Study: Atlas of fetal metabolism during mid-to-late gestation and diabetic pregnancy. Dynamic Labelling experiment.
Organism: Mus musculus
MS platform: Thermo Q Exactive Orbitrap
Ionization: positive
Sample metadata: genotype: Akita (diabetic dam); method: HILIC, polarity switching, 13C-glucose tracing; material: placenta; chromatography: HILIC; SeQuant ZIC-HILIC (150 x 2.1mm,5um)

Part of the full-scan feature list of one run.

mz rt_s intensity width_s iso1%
206.066 1408 2.8e3 41 -
405.171 1408 2.6e3 34 -
100.076 1411 3.8e4 73 -
182.084 1411 4.5e3 111 -
114.128 1411 3.8e3 152 -
625.784 1411 3.8e3 72 -
132.076 1411 3.5e3 162 -
242.157 1411 3.1e3 14 -
213.035 1411 2.9e3 31 -
647.456 1415 1.1e4 34 59
141.066 1415 3.2e3 52 -
170.064 1415 2.6e3 42 -
128.932 1418 2.9e3 24 -
185.153 1418 2.7e3 35 -
232.040 1422 1.2e4 76 -
540.533 1422 4.7e3 31 -
148.096 1422 3.1e3 73 -
217.069 1422 2.6e3 59 -
130.122 1425 2.8e4 117 -
404.433 1425 3.7e3 228 -
153.102 1425 2.1e3 45 -
413.011 1429 1.1e4 59 -
415.012 1429 8.6e3 59 -
206.024 1429 6.3e3 80 -
213.184 1429 2.9e3 156 -
400.836 1429 2.8e3 49 -
369.022 1432 5.5e4 66 20
138.055 1432 3.1e3 79 -
131.125 1436 3.0e3 42 -
529.922 1436 2.6e3 14 -
130.032 1436 2.5e3 21 -
336.179 1436 2.0e3 21 -
140.070 1436 2.0e3 28 -
950.736 1439 3.2e3 42 -
149.117 1439 2.7e3 69 -
242.157 1439 2.7e3 45 -
133.086 1439 2.7e3 76 -
91.095 1439 2.4e3 25 -
137.071 1439 2.3e3 66 -
751.772 1439 2.2e3 32 -
253.179 1443 3.1e3 34 -
414.015 1443 2.9e3 24 -
212.164 1443 2.5e3 31 -
570.456 1443 2.0e3 28 -
180.101 1446 3.3e3 125 -
286.273 1449 2.1e3 69 -
271.115 1449 1.9e3 31 -
112.108 1453 2.3e4 76 -
149.132 1453 2.3e3 31 -
355.367 1456 3.0e3 107 -
130.065 1456 2.3e3 31 -
141.138 1460 3.3e3 118 -
393.442 1460 2.4e3 65 -
183.137 1460 2.4e3 21 -
112.124 1463 4.2e3 59 -
280.262 1463 2.8e3 142 -
200.164 1463 2.4e3 104 -
427.003 1463 2.4e3 24 -
228.901 1463 2.4e3 45 -
300.200 1463 2.3e3 35 -
327.336 1467 2.7e3 34 -
285.179 1467 2.1e3 35 -
187.224 1470 2.6e3 66 -
279.100 1470 2.0e3 31 -
112.108 1474 2.6e4 55 -
573.950 1474 2.6e3 45 -
466.854 1474 2.4e3 38 -
288.143 1474 2.1e3 28 -
120.056 1477 3.1e3 14 -
552.388 1477 3.0e3 45 -
185.153 1477 2.9e3 206 -
272.257 1477 2.4e3 31 -
102.091 1480 2.5e4 24 -
96.081 1480 2.8e3 45 -
97.040 1480 2.3e3 31 -
95.086 1484 6.6e4 59 -
751.771 1484 3.0e3 27 -
223.168 1484 2.3e3 72 -
541.397 1487 2.3e3 35 -
128.965 1491 3.4e3 17 -
400.836 1491 3.1e3 21 -
438.377 1491 2.9e3 97 -
157.122 1491 2.8e3 52 -
181.097 1491 2.3e3 83 -
138.091 1494 2.6e3 34 -
100.076 1498 3.8e4 41 -
80.025 1498 3.7e3 139 -
526.428 1498 3.3e3 41 -
300.200 1498 2.6e3 46 -
148.096 1498 2.3e3 24 -
128.949 1501 3.3e4 28 -
625.800 1501 4.3e3 66 -
314.178 1501 3.6e3 63 -
659.775 1501 3.0e3 209 -
700.764 1501 2.6e3 94 -
141.102 1501 2.5e3 52 -
187.096 1501 2.0e3 41 -
95.086 1504 7.1e4 24 -
128.949 1504 4.2e4 62 -
90.092 1504 3.3e4 28 -
446.424 1504 3.7e3 176 -
212.935 1504 2.5e3 42 -
112.051 1504 2.4e3 45 -
137.024 1504 2.4e3 41 -
432.279 1504 2.2e3 72 -
285.180 1504 2.1e3 21 -
112.108 1508 2.5e4 45 -
319.894 1508 2.6e3 49 -
234.929 1512 4.2e3 42 -
120.024 1512 3.1e3 21 -
124.097 1512 2.7e3 70 -
140.068 1512 2.6e3 111 -
813.772 1512 2.6e3 35 -
537.164 1512 2.5e3 32 -
280.161 1512 2.1e3 35 -
112.125 1515 6.2e3 28 -
487.840 1515 4.5e3 223 -
172.169 1515 3.6e3 62 -
249.184 1515 3.1e3 59 -
910.718 1515 2.5e3 42 -
711.753 1515 2.4e3 49 -
165.091 1515 2.1e3 31 -
112.108 1519 2.6e4 62 -
124.087 1519 3.3e3 129 -
507.978 1519 3.2e3 111 -
128.932 1519 3.0e3 14 -
529.923 1519 2.9e3 117 -
101.071 1519 2.7e3 87 -
100.076 1522 3.8e4 52 -
102.091 1522 2.6e4 59 -
128.937 1522 5.4e3 87 -
716.826 1522 5.0e3 209 -
793.762 1522 3.2e3 25 -
268.103 1522 2.6e3 31 -
128.974 1525 3.0e3 76 -
138.066 1525 2.9e3 76 -
539.844 1525 2.4e3 35 -
510.397 1525 2.4e3 45 -
126.055 1525 2.2e3 24 -
740.781 1529 3.6e3 217 -
488.415 1529 3.4e3 42 -
121.028 1529 3.1e3 87 -
194.097 1529 2.8e3 76 -
129.127 1532 3.2e3 97 -
157.085 1532 3.1e3 129 -
226.107 1532 3.0e3 128 -
482.403 1536 3.1e3 38 -
96.081 1536 3.0e3 117 -
183.137 1536 2.9e3 31 -
88.022 1536 2.7e3 131 -
112.129 1536 2.5e3 62 -
242.157 1540 3.0e3 114 -
552.388 1540 2.7e3 24 -
319.902 1540 2.5e3 55 -
336.324 1540 2.2e3 24 -
136.112 1540 2.1e3 31 -
128.970 1543 7.4e3 52 -
112.100 1543 4.9e3 42 -
932.699 1543 4.0e3 162 -
771.781 1543 3.5e3 110 -
209.153 1543 3.4e3 138 -
773.753 1543 2.8e3 65 -
87.044 1543 2.6e3 97 -
392.286 1543 2.5e3 28 -
637.793 1543 2.5e3 27 -
212.935 1543 2.4e3 24 -
361.032 1546 3.5e3 114 -
158.096 1546 3.2e3 118 -
835.754 1546 3.1e3 62 -
97.076 1546 2.7e3 34 -
214.179 1546 2.5e3 38 -
90.092 1550 3.4e4 28 -
234.907 1550 4.3e3 171 -
141.102 1550 2.5e3 41 -
234.929 1553 4.6e3 34 -
711.753 1553 3.7e3 38 -
855.762 1553 2.7e3 55 -
888.737 1553 2.6e3 48 -
128.948 1557 4.7e4 62 -
230.247 1557 1.9e4 34 25
625.784 1557 5.7e3 111 -
234.901 1557 2.5e3 27 -
824.763 1560 3.4e3 38 -
445.118 1560 3.4e3 151 -
213.035 1560 2.9e3 48 -
198.185 1560 2.8e3 41 -
150.112 1560 2.7e3 134 -
110.104 1560 2.6e3 103 -
128.993 1560 2.3e3 24 -
157.122 1560 2.3e3 13 -
128.968 1563 6.5e3 34 -
73.065 1563 2.9e3 128 -
406.221 1563 2.5e3 123 -
572.802 1567 4.9e3 138 -
665.817 1567 3.5e3 55 -
215.093 1567 3.3e3 58 -
188.026 1567 2.8e3 48 -
103.956 1567 2.7e3 62 -
137.025 1567 1.9e3 34 -
554.812 1570 2.5e3 104 -
